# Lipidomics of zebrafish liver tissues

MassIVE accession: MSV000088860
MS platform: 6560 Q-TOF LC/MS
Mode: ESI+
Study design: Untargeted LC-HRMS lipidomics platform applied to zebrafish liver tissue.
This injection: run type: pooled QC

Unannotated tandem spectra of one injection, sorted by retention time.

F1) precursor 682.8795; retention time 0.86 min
89.0601 69
133.0838 65
195.1172 11
210.1650 34
211.1507 65
326.2824 16
331.1680 22
365.1521 100
409.1831 29
453.2084 20
484.7896 20
508.2761 15
555.4819 89
581.4102 18
585.2733 23
653.3140 68
664.5054 73
665.5080 17

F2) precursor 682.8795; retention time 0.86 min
89.0571 42
131.0666 50
133.0867 77
213.1553 12
221.1372 48
243.1221 63
277.1084 42
278.1042 27
317.1387 85
321.1290 100
365.1580 49
478.3053 61
507.6872 22
652.8445 36
670.3155 55
674.8680 78

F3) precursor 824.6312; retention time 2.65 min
69.0321 2
156.0701 4
199.1328 2
261.1805 2
341.2755 4
358.2788 22
359.2882 57
376.2973 5
377.2988 100
789.6080 2
806.4091 2

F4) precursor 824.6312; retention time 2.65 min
199.1321 3
243.1602 6
259.1699 4
313.2121 3
341.2778 9
358.2816 42
359.1663 3
359.2870 16
359.8749 2
376.2928 11
377.2533 2
377.2989 100
395.3063 11
443.0887 4
619.2524 6
724.4296 4
806.6163 4
807.6155 17
808.7004 4
824.6237 4

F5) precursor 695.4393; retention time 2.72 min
125.0980 7
199.1318 28
404.0843 13
507.0601 11
668.3975 38
695.4341 100

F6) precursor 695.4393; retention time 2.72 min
469.8633 36
491.2627 25
506.0616 7
599.4427 7
695.4291 100

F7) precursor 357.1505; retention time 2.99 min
109.1039 32
148.1193 11
225.1218 5
357.1483 100

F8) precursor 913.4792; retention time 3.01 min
913.4711 100
913.5732 8
913.6311 14

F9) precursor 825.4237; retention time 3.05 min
133.0841 16
164.9175 4
276.2034 6
438.2240 4
475.1457 8
551.3181 8
619.3116 4
825.4162 100

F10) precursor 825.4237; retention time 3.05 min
87.0426 7
112.8948 11
498.2151 6
538.4908 4
803.0684 15
808.3865 15
825.4183 100

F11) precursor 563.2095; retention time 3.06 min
71.0831 8
90.0664 5
143.1067 3
214.1145 4
221.1394 7
333.1044 5
563.2048 100

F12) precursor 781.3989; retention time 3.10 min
133.0831 22
459.1706 8
741.8784 10
769.7787 4
781.3885 100

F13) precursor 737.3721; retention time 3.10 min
85.1005 16
150.0611 29
243.1602 5
337.2231 7
675.2869 8
737.3643 100

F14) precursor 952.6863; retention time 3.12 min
89.0594 40
117.0903 20
133.0845 26
134.0882 7
529.2231 12
606.5528 5
618.1312 4
727.4324 8
952.6801 100

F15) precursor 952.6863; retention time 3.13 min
85.0995 20
301.2723 26
623.5085 4
899.6022 6
935.6500 16
935.9932 2
952.6770 100

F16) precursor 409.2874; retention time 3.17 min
111.0253 33
142.0258 22
335.6603 4
351.2769 5
391.2235 31
409.2820 100

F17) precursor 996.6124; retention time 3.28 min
85.0997 19
89.0592 79
131.0670 13
133.0846 26
269.1515 48
315.1787 15
532.2768 10
742.6281 16
771.4581 12
833.0211 23
979.5685 4
996.6066 100

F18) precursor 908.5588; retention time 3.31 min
133.0838 5
269.1544 3
485.3149 6
787.4511 6
811.5207 2
891.5305 8
908.5497 100

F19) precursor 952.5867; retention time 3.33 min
354.2133 9
567.3328 13
590.3192 11
591.3250 16
855.1572 13
936.5581 22
952.5780 100

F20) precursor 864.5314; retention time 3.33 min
89.0599 44
105.0684 47
131.0816 25
177.1103 31
225.1266 23
243.2128 13
265.1637 30
329.1925 36
353.1893 8
353.2204 7
419.2379 12
477.2820 5
489.2944 9
743.4314 28
744.4424 18
748.4658 9
767.4850 38
767.5404 9
847.5048 23
847.5966 22
864.5212 100

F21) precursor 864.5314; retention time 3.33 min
116.0756 4
133.0847 16
194.9205 7
221.1388 7
265.1646 17
523.3120 5
565.3193 9
580.7408 10
751.4739 4
847.4810 8
848.4964 7
864.5254 100

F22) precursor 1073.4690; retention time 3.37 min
572.3274 12
577.2606 20
1073.4552 100

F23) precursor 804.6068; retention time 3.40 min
104.1092 27
289.1648 33
309.2754 23
370.8714 14
558.2937 6
559.3040 22
611.4691 16
640.3028 17
641.1750 16
723.4628 8
786.4678 11
787.5815 30
797.3342 7
804.6036 100

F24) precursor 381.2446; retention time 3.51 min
85.0652 15
89.0618 13
90.0609 17
202.0710 3
229.2081 10
293.2882 16
349.2729 43
363.2942 7
381.2402 100

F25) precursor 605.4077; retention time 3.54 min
104.1042 17
133.0840 17
264.1428 9
605.4055 100

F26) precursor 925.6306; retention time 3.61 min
104.1075 8
534.2876 10
554.4150 12
699.2897 2
762.1241 11
925.6182 100

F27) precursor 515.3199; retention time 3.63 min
104.1069 41
131.0703 22
313.2690 7
406.7490 9
480.2970 11
485.7733 15
515.3164 100

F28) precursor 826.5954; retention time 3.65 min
307.2662 30
518.3219 22
693.5490 6
780.2974 10
826.5898 100

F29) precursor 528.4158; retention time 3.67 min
87.0427 12
104.1064 95
131.0834 8
177.1144 3
184.0723 100
258.1083 16
283.1711 2
387.2948 9
446.2736 7
510.3786 16
511.3907 17

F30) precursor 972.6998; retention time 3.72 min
62.0607 4
315.3387 3
345.3262 4
346.3340 20
426.3013 3
468.3354 2
469.3424 22
486.3480 13
487.3523 100
488.3560 2
